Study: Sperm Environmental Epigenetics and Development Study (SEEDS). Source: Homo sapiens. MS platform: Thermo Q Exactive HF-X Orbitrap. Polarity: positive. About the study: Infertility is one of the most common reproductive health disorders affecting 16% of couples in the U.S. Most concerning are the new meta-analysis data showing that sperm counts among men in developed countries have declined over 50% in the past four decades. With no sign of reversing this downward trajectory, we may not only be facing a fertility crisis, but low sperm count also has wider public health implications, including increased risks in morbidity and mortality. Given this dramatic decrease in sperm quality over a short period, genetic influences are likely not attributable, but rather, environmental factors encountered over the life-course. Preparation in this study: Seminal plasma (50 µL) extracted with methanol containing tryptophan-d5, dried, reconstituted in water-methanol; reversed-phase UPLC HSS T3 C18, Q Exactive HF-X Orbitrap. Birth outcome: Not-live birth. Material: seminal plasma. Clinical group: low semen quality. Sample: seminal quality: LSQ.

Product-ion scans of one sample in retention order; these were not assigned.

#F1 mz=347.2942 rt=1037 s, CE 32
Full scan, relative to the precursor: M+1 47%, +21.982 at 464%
52.8932;31 | 80.9478;100 | 90.9771;44 | 95.0848;43 | 104.0090;46 | 105.0704;34 | 121.1012;66 | 135.1180;48 | 216.8943;37 | 298.9516;76

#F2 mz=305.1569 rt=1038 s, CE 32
51.9404;5 | 67.9351;9 | 84.9377;3 | 102.9479;2 | 184.8638;2 | 201.8663;10 | 202.8733;23 | 203.8807;8 | 216.8922;4 | 217.8605;2 | 218.8684;30 | 219.8753;10 | 220.8840;38 | 221.8857;4 | 230.8674;2 | 232.8841;3 | 234.8997;7 | 242.9058;5 | 276.8546;2 | 277.8539;3 | 290.9630;10 | 305.1583;100

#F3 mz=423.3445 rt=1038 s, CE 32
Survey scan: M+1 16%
56.9633;3 | 80.9478;20 | 82.9448;6 | 203.8890;4 | 306.3586;4 | 391.1942;9 | 423.3445;100

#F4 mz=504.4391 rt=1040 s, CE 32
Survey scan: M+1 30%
56.0454;3 | 80.9480;3 | 137.9857;1 | 443.9070;1 | 504.4407;100

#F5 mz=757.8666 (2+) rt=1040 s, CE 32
184.0729;48 | 372.7094;13 | 405.8735;17 | 419.8564;11 | 439.9167;30 | 453.9321;10 | 564.8499;10 | 568.8813;9 | 570.8858;9 | 582.8654;15 | 584.9090;17 | 594.8976;32 | 596.8964;30 | 598.8949;100 | 599.8850;21 | 612.9000;52 | 626.8989;9 | 743.8714;10 | 757.8718;82 | 771.8611;9 | 916.8406;20 | 917.8717;12

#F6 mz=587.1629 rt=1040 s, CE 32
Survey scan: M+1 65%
80.9480;27 | 264.2706;39 | 587.1638;100

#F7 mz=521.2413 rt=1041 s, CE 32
57.0699;3 | 71.0853;2 | 81.0696;2 | 82.0647;5 | 83.0857;2 | 93.0692;2 | 95.0850;3 | 105.0333;4 | 131.0002;3 | 221.0097;3 | 235.0256;4 | 249.0405;5 | 252.2687;10 | 256.2629;2 | 264.2684;100 | 265.2722;20 | 268.9590;3 | 282.2791;11 | 283.2834;2 | 305.1025;5 | 395.1024;2 | 405.1554;2

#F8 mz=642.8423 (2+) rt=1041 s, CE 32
126.0551;35 | 138.0550;28 | 144.0657;24 | 168.0654;10 | 186.0761;34 | 204.0867;53 | 252.2692;8 | 261.0039;11 | 264.2684;100 | 265.2719;15 | 279.0026;23 | 279.9990;24 | 282.2786;10 | 321.0242;11 | 332.0283;8 | 333.0252;16 | 381.0329;11 | 382.0313;10 | 520.5089;16 | 844.6138;9 | 918.5530;9 | 919.5458;11

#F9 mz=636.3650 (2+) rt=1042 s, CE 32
98.2818;1 | 138.8487;2 | 138.8747;1 | 138.9602;1 | 159.0778;1 | 185.0422;1 | 226.0680;3 | 347.0964;3 | 365.1061;3 | 388.1210;7 | 389.1185;1 | 406.1403;2 | 550.1783;2 | 636.3646;100 | 722.5547;8 | 723.5527;3 | 884.6095;25 | 885.6120;9 | 1046.6609;3 | 1047.6632;1 | 1249.7295;57 | 1250.7344;30

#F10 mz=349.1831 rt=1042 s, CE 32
58.8888;1 | 139.0144;1 | 200.8792;3 | 216.8732;3 | 218.8888;3 | 272.9802;6 | 302.9459;4 | 320.9602;4 | 349.1830;100

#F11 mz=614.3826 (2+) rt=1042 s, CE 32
96.0440;4 | 98.0592;3 | 126.0552;35 | 138.0551;53 | 138.0792;3 | 139.0591;3 | 144.0658;18 | 168.0659;19 | 186.0758;21 | 204.0863;40 | 205.0888;3 | 252.2691;8 | 256.2659;3 | 264.2682;100 | 265.2726;11 | 282.2796;9 | 502.4969;9 | 520.5090;25 | 521.5120;6 | 844.6299;10 | 845.6042;5 | 1006.6309;3

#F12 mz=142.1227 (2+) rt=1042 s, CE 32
54.8316;9 | 58.0647;11 | 74.0433;8 | 95.0855;11 | 100.0755;11 | 110.0603;14 | 110.0975;11 | 114.0907;67 | 127.0335;10 | 128.0373;11 | 129.4073;8 | 142.1226;100

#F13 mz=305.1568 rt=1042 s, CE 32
51.9402;5 | 67.9349;9 | 84.9375;3 | 102.9481;2 | 184.8637;2 | 201.8661;10 | 202.8733;24 | 203.8801;9 | 216.8899;5 | 217.8574;3 | 218.8681;28 | 219.8749;12 | 220.8837;40 | 221.8839;4 | 230.8679;3 | 232.8830;3 | 234.8987;6 | 242.9057;5 | 276.8524;2 | 277.8506;3 | 290.9630;11 | 305.1578;100

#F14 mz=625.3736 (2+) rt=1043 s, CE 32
138.0556;10 | 186.0773;5 | 204.0868;6 | 226.0706;5 | 252.2699;5 | 264.2683;100 | 265.2714;11 | 282.2799;5 | 347.0954;6 | 365.1064;5 | 388.1203;18 | 502.4992;5 | 520.5073;4 | 550.1687;7 | 616.3679;17 | 616.8666;10 | 712.2286;37 | 713.2322;6 | 730.2368;43 | 731.2391;7 | 884.6134;9 | 885.6054;6

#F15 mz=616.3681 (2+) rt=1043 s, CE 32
126.0553;2 | 138.0550;4 | 204.0865;2 | 226.0689;5 | 252.2666;3 | 256.2644;2 | 264.2685;100 | 265.2725;12 | 282.2785;7 | 347.0925;5 | 365.1040;4 | 388.1216;16 | 406.1320;3 | 497.2520;3 | 502.4995;3 | 520.5096;2 | 550.1727;5 | 616.3643;19 | 712.2267;29 | 713.2300;5 | 730.2373;41 | 731.2372;8

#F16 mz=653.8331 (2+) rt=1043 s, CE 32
138.0549;7 | 168.0676;5 | 204.0873;4 | 226.0686;21 | 252.2690;9 | 261.0039;6 | 264.2687;100 | 270.2781;19 | 271.2827;9 | 279.0033;11 | 280.0011;6 | 282.2822;7 | 301.9818;4 | 304.2614;7 | 388.1214;24 | 422.0551;8 | 423.0483;12 | 462.4669;4 | 474.4711;10 | 560.5029;5 | 884.6007;27 | 885.5974;9

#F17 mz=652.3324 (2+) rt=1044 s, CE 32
102.0908;7 | 264.2682;15 | 266.2855;8 | 270.2787;100 | 270.3402;10 | 284.2936;14 | 302.3035;10 | 338.4377;5 | 339.2510;10 | 378.8056;5 | 395.2730;8 | 634.6388;17 | 884.5876;8

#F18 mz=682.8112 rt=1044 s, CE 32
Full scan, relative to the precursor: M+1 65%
264.2686;100 | 311.2931;56 | 388.1240;81

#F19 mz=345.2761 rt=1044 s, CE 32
80.9478;9 | 127.9562;9 | 145.9668;9 | 202.8734;41 | 218.8687;17 | 220.8834;22 | 230.8852;8 | 256.2332;8 | 260.9314;12 | 269.9643;7 | 278.9417;49 | 284.9359;15 | 290.9630;14 | 296.9527;100 | 297.9528;14 | 298.9487;8 | 308.9749;16 | 310.9695;13 | 314.9641;43 | 315.9641;7 | 316.9568;12 | 328.9799;7

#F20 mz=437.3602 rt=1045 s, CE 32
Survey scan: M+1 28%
80.9478;7 | 82.9458;5 | 101.9848;4 | 184.0715;5 | 191.8788;4 | 219.8724;5 | 305.0426;4 | 374.3850;4 | 437.3575;100

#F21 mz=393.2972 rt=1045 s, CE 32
57.9351;60 | 80.9484;100 | 90.9769;72 | 251.8126;60 | 266.9833;65 | 375.2101;59

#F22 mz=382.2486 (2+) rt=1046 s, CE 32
57.0701;4 | 81.0701;3 | 86.0965;13 | 93.0700;4 | 95.0858;3 | 104.1071;4 | 125.0001;5 | 184.0736;100 | 256.0026;3 | 259.0020;10 | 264.2698;4 | 286.1443;3 | 293.1519;21 | 293.6539;5 | 294.1593;10 | 300.1595;7 | 356.7279;16 | 357.2303;26 | 357.7297;42 | 366.7345;10 | 373.7420;6 | 468.2166;6

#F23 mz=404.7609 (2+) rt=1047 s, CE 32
57.0698;4 | 86.0961;13 | 104.1076;5 | 125.0002;7 | 184.0735;100 | 259.0021;7 | 264.2690;7 | 293.1528;16 | 293.6546;4 | 294.1573;13 | 294.6600;4 | 295.1588;5 | 300.1613;4 | 356.7259;6 | 357.2304;30 | 357.7310;44 | 358.2295;25 | 366.2341;8 | 366.7368;21 | 367.2363;8 | 373.7409;8 | 468.2119;5

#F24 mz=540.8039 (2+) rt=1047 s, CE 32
85.0283;12 | 91.0391;10 | 97.0285;11 | 127.0389;6 | 160.9736;6 | 200.9701;10 | 236.9907;10 | 237.9879;7 | 252.2676;7 | 264.2686;100 | 265.2724;16 | 279.0009;12 | 279.9992;9 | 282.2822;7 | 369.7440;13 | 370.2449;13 | 381.0320;10 | 382.0307;8 | 450.7704;12 | 451.2683;10 | 520.5082;13 | 682.5604;8

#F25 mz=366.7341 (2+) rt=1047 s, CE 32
86.0964;14 | 184.0732;100 | 259.0047;19 | 266.4506;10 | 293.1544;16 | 302.7895;12 | 337.9336;24 | 338.9286;11 | 357.2283;13 | 357.7300;39 | 358.2225;10 | 366.7373;14

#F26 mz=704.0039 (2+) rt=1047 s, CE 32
104.1071;14 | 124.9999;6 | 184.0735;100 | 185.0769;5 | 236.2392;5 | 252.2324;4 | 264.2673;7 | 435.1613;3 | 449.2615;4 | 457.7711;9 | 458.2678;13 | 458.7661;4 | 474.4668;8 | 492.4773;10 | 493.2344;19 | 493.4829;3 | 494.2347;12 | 495.2278;4 | 694.9927;5 | 695.4912;4 | 704.0026;36 | 856.4596;4

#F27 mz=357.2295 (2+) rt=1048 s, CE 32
86.0968;17 | 125.0004;5 | 162.9467;4 | 180.9569;5 | 184.0735;100 | 185.0770;4 | 202.8745;11 | 218.8692;8 | 220.8840;6 | 242.9028;4 | 256.0028;4 | 259.0008;6 | 264.2686;7 | 278.9437;5 | 290.9616;10 | 293.1504;13 | 296.9522;13 | 308.9779;11 | 314.9650;6 | 348.2434;18 | 348.7478;6 | 357.2281;32

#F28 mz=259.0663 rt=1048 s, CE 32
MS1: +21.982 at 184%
51.9407;3 | 58.0657;2 | 67.9350;5 | 167.0190;11 | 170.1187;5 | 183.0173;4 | 185.0298;31 | 197.0304;14 | 199.0591;2 | 201.0264;8 | 201.8672;7 | 203.8834;3 | 212.9809;2 | 213.0281;7 | 215.0402;98 | 218.8681;18 | 219.8763;16 | 220.8818;3 | 227.0490;10 | 231.0370;6 | 232.8836;3 | 245.0507;100

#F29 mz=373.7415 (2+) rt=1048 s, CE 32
57.0703;5 | 81.0701;5 | 86.0966;16 | 93.0701;5 | 104.1073;5 | 125.0000;7 | 184.0735;100 | 259.0011;13 | 264.2690;7 | 284.2662;8 | 293.1507;16 | 293.6521;5 | 294.1543;12 | 300.1609;5 | 348.2429;7 | 356.7203;7 | 357.2339;30 | 357.7307;42 | 358.2315;16 | 366.7358;7 | 373.7426;6 | 468.2186;8

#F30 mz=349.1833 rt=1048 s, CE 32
139.0155;1 | 200.8792;3 | 216.8752;3 | 217.8810;1 | 218.8889;3 | 272.9819;6 | 302.9464;4 | 320.9604;5 | 349.1827;100

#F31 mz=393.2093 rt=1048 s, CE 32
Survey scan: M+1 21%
149.0210;1 | 149.0597;2 | 266.9779;2 | 302.7810;3 | 393.2084;100

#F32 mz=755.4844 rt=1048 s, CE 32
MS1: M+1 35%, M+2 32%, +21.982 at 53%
59.0161;5 | 86.0963;42 | 146.9816;38 | 280.3477;5 | 302.7978;9 | 514.4587;100 | 638.4520;67 | 697.5249;81

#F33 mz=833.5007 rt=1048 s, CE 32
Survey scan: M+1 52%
86.0963;27 | 146.9821;29 | 184.0710;6 | 283.1585;4 | 339.1844;4 | 506.5478;4 | 514.4592;100 | 589.4431;5 | 638.4523;76 | 638.6802;3 | 697.5251;94

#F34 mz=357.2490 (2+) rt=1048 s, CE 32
80.9477;10 | 86.0964;25 | 125.0008;8 | 184.0736;100 | 201.8671;6 | 202.8725;29 | 218.8694;15 | 220.8843;15 | 242.9041;6 | 256.0005;6 | 260.9327;8 | 278.9422;19 | 290.9603;30 | 293.1526;18 | 296.9544;29 | 302.7830;7 | 308.9744;27 | 310.9710;10 | 314.9640;15 | 346.9211;9 | 348.2471;23 | 348.7425;9

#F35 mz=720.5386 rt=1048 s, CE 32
80.0544;3 | 80.0633;2 | 80.9473;1 | 86.0962;5 | 113.9687;1 | 124.9995;3 | 180.1195;1 | 184.0733;48 | 185.0764;4 | 236.1824;1 | 720.5370;100

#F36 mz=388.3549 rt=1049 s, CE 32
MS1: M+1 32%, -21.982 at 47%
80.9477;1 | 86.0963;1 | 89.0590;1 | 97.0816;1 | 184.0742;2 | 215.7582;1 | 256.0038;1 | 356.2322;3 | 356.7336;1 | 388.3548;100

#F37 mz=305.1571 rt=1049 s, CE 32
51.9403;6 | 67.9349;9 | 84.9376;3 | 102.9479;2 | 201.8660;12 | 202.8734;27 | 203.8803;8 | 216.8898;4 | 217.8604;2 | 218.8680;34 | 219.8748;12 | 220.8839;41 | 221.8847;4 | 230.8666;3 | 232.8839;3 | 234.8994;7 | 242.9043;5 | 272.9536;2 | 276.8474;3 | 277.8528;2 | 290.9621;11 | 305.1579;100

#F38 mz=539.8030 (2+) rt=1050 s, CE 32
75.8829;16 | 102.4115;12 | 130.6589;13 | 264.2677;100 | 265.2739;16 | 277.0016;20 | 302.7862;25 | 379.0308;28 | 520.5099;27 | 609.1923;14

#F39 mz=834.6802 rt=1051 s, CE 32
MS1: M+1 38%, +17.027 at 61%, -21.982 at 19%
80.9481;1 | 124.9382;1 | 142.9482;1 | 443.1544;1 | 463.2237;2 | 465.2330;1 | 747.4834;4 | 834.6813;100

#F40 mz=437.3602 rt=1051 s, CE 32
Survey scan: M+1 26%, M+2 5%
90.0396;1 | 437.3595;100

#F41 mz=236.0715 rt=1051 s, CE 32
51.9403;19 | 75.9356;11 | 80.9478;20 | 83.9295;19 | 89.9513;10 | 101.9404;12 | 105.0339;13 | 106.9435;11 | 106.9634;14 | 107.9615;100 | 108.9591;26 | 119.9506;13 | 125.9713;38 | 127.9675;16 | 130.9434;19 | 174.0061;84 | 175.9968;22 | 176.0226;35 | 189.9583;11 | 207.9677;19 | 208.0469;11 | 221.9532;13

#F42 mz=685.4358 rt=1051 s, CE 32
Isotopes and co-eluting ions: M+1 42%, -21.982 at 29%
184.0754;2 | 399.1677;1 | 685.4354;100

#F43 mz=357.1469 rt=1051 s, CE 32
58.0646;27 | 80.9469;39 | 86.0957;35 | 100.1105;62 | 184.0711;25 | 202.8739;89 | 203.8715;18 | 216.8895;16 | 218.8668;69 | 219.8704;21 | 220.8837;78 | 272.9458;19 | 276.9418;16 | 278.9373;49 | 283.2592;55 | 290.9647;86 | 291.0297;20 | 296.9545;100 | 308.9767;84 | 310.9646;37 | 314.9623;73 | 319.9504;18

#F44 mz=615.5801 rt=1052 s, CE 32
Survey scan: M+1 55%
68.3932;3 | 68.4010;3 | 80.9478;1 | 126.2268;1 | 139.6045;1 | 143.7384;1 | 264.2718;2 | 615.5831;100

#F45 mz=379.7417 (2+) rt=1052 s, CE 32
55.0543;3 | 60.0810;3 | 81.0699;2 | 86.0965;15 | 100.1117;3 | 102.0912;2 | 104.1073;3 | 125.0001;5 | 184.0735;100 | 185.0762;5 | 251.1241;5 | 251.6214;3 | 259.0003;10 | 260.2369;3 | 262.2532;7 | 273.9985;3 | 318.1736;5 | 369.7314;3 | 370.2392;8 | 370.7363;50 | 371.2377;17 | 379.7421;9

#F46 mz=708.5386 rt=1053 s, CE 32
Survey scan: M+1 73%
177.1202;1 | 184.0750;4 | 227.2039;2 | 302.7993;1 | 708.5391;100

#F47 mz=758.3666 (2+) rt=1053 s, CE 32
184.0735;61 | 264.2687;13 | 291.8066;12 | 302.7941;12 | 307.8007;13 | 367.3210;30 | 374.7209;14 | 405.8777;16 | 435.9256;14 | 439.9126;35 | 521.2599;36 | 522.2635;46 | 540.4720;12 | 575.4952;13 | 584.8974;12 | 594.8951;26 | 596.8970;29 | 598.8920;100 | 599.8923;29 | 612.9016;45 | 664.4624;13 | 916.8326;19

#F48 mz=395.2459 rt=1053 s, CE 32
53.0264;23 | 80.9480;40 | 86.0970;30 | 184.0743;82 | 189.0046;29 | 218.8681;51 | 222.0319;24 | 370.7376;100

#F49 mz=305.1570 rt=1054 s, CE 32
51.9403;6 | 67.9350;10 | 84.9374;3 | 102.9480;2 | 184.8649;2 | 201.8658;11 | 202.8735;27 | 203.8804;9 | 216.8913;5 | 217.8550;3 | 218.8681;32 | 219.8753;11 | 220.8839;41 | 221.8856;4 | 230.8671;3 | 232.8832;2 | 234.8994;7 | 242.9055;6 | 272.9492;3 | 277.8526;2 | 290.9626;12 | 305.1579;100

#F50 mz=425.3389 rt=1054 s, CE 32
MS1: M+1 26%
71.0851;1 | 80.9474;1 | 82.9463;1 | 90.9767;1 | 184.0749;1 | 281.1351;1 | 357.1487;2 | 365.1940;6 | 393.2448;2 | 425.3384;100

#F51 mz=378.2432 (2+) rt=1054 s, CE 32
80.9476;3 | 86.0964;10 | 93.0699;4 | 104.1068;4 | 184.0736;34 | 196.9326;3 | 250.1201;5 | 256.0028;32 | 262.2531;15 | 332.1736;5 | 340.3963;4 | 340.9027;4 | 349.4081;15 | 349.9111;10 | 350.1625;8 | 350.4106;6 | 356.4142;4 | 358.9131;4 | 368.7396;12 | 369.2373;100 | 369.7393;44 | 434.1697;5

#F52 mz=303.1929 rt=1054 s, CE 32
67.9353;15 | 80.9480;15 | 185.8780;15 | 199.8717;20 | 200.8773;43 | 202.8834;15 | 214.8786;17 | 216.8741;63 | 217.8874;17 | 218.8905;86 | 226.8799;21 | 230.8771;18 | 232.8934;30 | 244.8896;67 | 247.8596;18 | 256.8923;35 | 257.8389;17 | 271.1494;15 | 274.9054;94 | 275.8525;36 | 288.9711;16 | 303.1898;100

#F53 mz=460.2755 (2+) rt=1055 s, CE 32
73.0280;5 | 85.0287;18 | 91.0391;18 | 97.0284;18 | 127.0385;11 | 176.9700;7 | 177.9684;6 | 236.9919;8 | 237.9889;10 | 252.2691;8 | 264.2686;100 | 265.2708;16 | 279.0017;6 | 280.0007;8 | 282.2823;7 | 304.0018;5 | 322.0114;8 | 339.2031;10 | 381.0314;8 | 382.0330;13 | 399.2166;14 | 520.5125;13

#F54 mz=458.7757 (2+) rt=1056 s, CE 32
66.7909;18 | 264.2680;100 | 483.5030;21

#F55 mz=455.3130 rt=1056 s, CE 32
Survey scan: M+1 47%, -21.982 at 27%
80.9477;3 | 89.0805;2 | 125.1431;2 | 203.8806;3 | 216.2521;2 | 302.7830;2 | 315.1565;3 | 367.8444;2 | 383.8808;2 | 411.8694;3 | 455.3167;100

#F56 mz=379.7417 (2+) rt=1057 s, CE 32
57.6339;4 | 57.9354;7 | 69.0708;4 | 80.9481;5 | 86.0968;19 | 90.9768;5 | 100.1121;27 | 184.0735;100 | 256.0023;6 | 259.0034;10 | 262.2533;5 | 288.6849;4 | 305.1057;5 | 333.1828;6 | 347.1661;13 | 348.9026;5 | 370.2440;8 | 370.7373;42 | 371.2393;18 | 373.3005;4 | 379.7466;8 | 513.8541;6

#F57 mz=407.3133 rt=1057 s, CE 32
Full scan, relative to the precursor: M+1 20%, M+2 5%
80.9477;1 | 167.2169;1 | 180.8008;1 | 302.8213;1 | 407.3139;100

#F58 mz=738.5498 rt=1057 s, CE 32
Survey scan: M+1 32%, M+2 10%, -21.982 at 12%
74.0967;1 | 82.0550;3 | 82.0667;2 | 108.0252;1 | 184.0724;1 | 307.0066;1 | 409.6946;1 | 484.3228;2 | 558.4854;1 | 738.5497;100

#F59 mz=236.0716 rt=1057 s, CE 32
51.9403;18 | 80.9479;17 | 82.9451;12 | 83.9303;19 | 89.9512;11 | 101.9405;15 | 105.0338;10 | 106.9640;15 | 107.9616;100 | 108.9595;20 | 125.9721;37 | 127.9675;14 | 130.9440;20 | 174.0061;70 | 175.9966;17 | 176.0221;42 | 189.9594;12 | 193.9982;13 | 207.9682;22 | 208.0505;11 | 221.9541;11 | 222.0304;11

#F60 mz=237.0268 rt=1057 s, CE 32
71.0493;23 | 73.0469;20 | 76.9321;10 | 82.9440;14 | 93.9351;10 | 94.9424;9 | 106.9436;46 | 108.9594;100 | 116.9830;9 | 122.9734;10 | 126.9686;12 | 148.9720;16 | 150.9885;11 | 161.0094;11 | 189.0048;10 | 191.0191;17 | 204.9990;11 | 207.0285;8 | 207.0678;18 | 209.0305;14 | 222.9559;19 | 223.0636;94

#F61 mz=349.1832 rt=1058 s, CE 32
50.9970;1 | 64.9777;1 | 80.9475;2 | 139.0151;2 | 196.9751;1 | 200.8773;3 | 215.0253;1 | 216.8735;3 | 218.8905;4 | 272.9811;9 | 302.9458;4 | 303.0172;1 | 320.9610;6 | 349.1823;100

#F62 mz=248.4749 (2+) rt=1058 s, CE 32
61.7701;20 | 81.0704;20 | 99.0441;23 | 128.9657;21 | 146.9744;37 | 147.9906;24 | 152.9883;21 | 159.0653;88 | 163.0413;24 | 186.0063;29 | 188.0234;100 | 189.0056;36 | 208.8869;27 | 208.9426;21 | 217.0098;28 | 220.4444;31 | 227.4519;67 | 227.9546;23 | 233.1534;50 | 234.0335;26 | 235.0111;34 | 289.9185;31

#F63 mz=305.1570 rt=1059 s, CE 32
51.9403;5 | 67.9350;10 | 84.9378;3 | 102.9481;2 | 184.8642;2 | 201.8657;9 | 202.8735;26 | 203.8798;8 | 216.8900;5 | 217.8579;3 | 218.8682;31 | 219.8757;11 | 220.8841;38 | 221.8846;4 | 230.8683;3 | 232.8836;2 | 234.8996;7 | 242.9049;5 | 276.8535;2 | 277.8530;4 | 290.9634;11 | 305.1580;100
